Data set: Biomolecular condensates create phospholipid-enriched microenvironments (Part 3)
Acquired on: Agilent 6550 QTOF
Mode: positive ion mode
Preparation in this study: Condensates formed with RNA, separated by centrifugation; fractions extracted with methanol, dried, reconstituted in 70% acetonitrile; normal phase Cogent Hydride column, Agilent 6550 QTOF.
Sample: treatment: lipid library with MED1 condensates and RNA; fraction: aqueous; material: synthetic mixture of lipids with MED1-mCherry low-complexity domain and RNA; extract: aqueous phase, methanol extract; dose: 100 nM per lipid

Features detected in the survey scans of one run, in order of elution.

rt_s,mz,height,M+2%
152,166.122,2.2e4,-
152,238.179,2.1e4,-
152,193.160,1.7e4,-
152,180.138,1.6e4,-
153,236.165,3.4e4,-
153,211.180,3.0e4,-
154,234.186,2.8e4,-
154,196.134,2.7e4,-
154,152.107,2.1e4,-
155,150.127,3.4e4,-
155,153.138,3.3e4,-
155,500.039,2.8e4,-
155,502.193,2.3e4,-
155,153.090,2.2e4,-
155,214.146,2.0e4,-
155,265.182,1.4e4,-
155,530.224,1.3e4,-
155,788.608,1.1e4,-
156,139.122,3.4e4,-
157,323.110,1.8e4,-
160,307.300,2.9e4,-
161,151.097,3.0e4,-
161,283.226,2.2e4,-
162,143.082,3.1e4,-
163,227.201,2.6e4,-
164,277.252,2.4e4,-
165,209.155,3.0e4,-
165,291.265,2.9e4,-
165,279.162,2.3e4,-
166,192.087,2.7e4,-
166,263.234,2.6e4,-
167,860.667,3.5e4,-
167,213.186,2.5e4,-
168,174.077,3.0e4,-
168,122.097,2.1e4,-
169,992.745,1.7e4,-
170,218.104,3.1e4,-
170,212.152,2.2e4,-
170,59.060,1.8e4,-
171,217.106,3.2e4,-
171,144.066,2.6e4,-
176,259.131,2.2e4,-
177,208.171,2.1e4,-
177,818.621,1.8e4,-
179,236.172,2.2e4,-
180,213.157,1.8e4,-
181,170.125,3.1e4,-
181,307.205,2.0e4,-
181,255.240,1.9e4,-
182,225.156,3.6e4,-
182,241.223,2.4e4,-
182,241.188,2.0e4,-
182,279.169,2.0e4,-
183,121.046,3.0e4,-
183,292.198,2.9e4,-
183,209.165,2.6e4,-
183,121.056,2.5e4,-
183,227.208,2.1e4,-
185,209.162,2.6e4,-
186,904.694,3.6e4,-
187,237.228,3.0e4,-
187,59.065,1.8e4,-
188,259.138,3.0e4,-
188,190.098,2.4e4,-
188,208.177,2.2e4,-
188,901.237,2.2e4,-
188,255.201,2.0e4,-
192,236.103,2.1e4,-
193,295.201,3.2e4,-
193,177.091,2.1e4,-
196,209.158,2.4e4,-
197,89.071,2.8e4,-
197,170.119,2.7e4,-
198,254.175,2.1e4,-
199,261.133,3.1e4,-
199,245.115,2.6e4,-
199,241.217,2.0e4,-
202,238.145,2.1e4,-
207,834.616,2.8e4,-
210,149.023,2.4e4,-
210,227.200,2.0e4,-
212,948.719,3.6e4,-
216,263.233,1.8e4,-
220,122.096,2.3e4,-
230,878.641,1.9e4,-
231,127.015,2.9e4,-
232,149.009,2.5e4,-
233,196.046,3.0e4,-
233,305.157,2.4e4,-
233,149.022,2.2e4,-
234,307.202,1.8e4,-
240,992.746,2.9e4,-
242,321.315,1.8e4,-
244,901.238,2.0e4,-
245,177.088,2.0e4,-
246,331.054,1.9e4,-
247,209.157,2.1e4,-
250,291.263,2.0e4,-
255,353.233,1.9e4,-
255,177.088,1.7e4,-
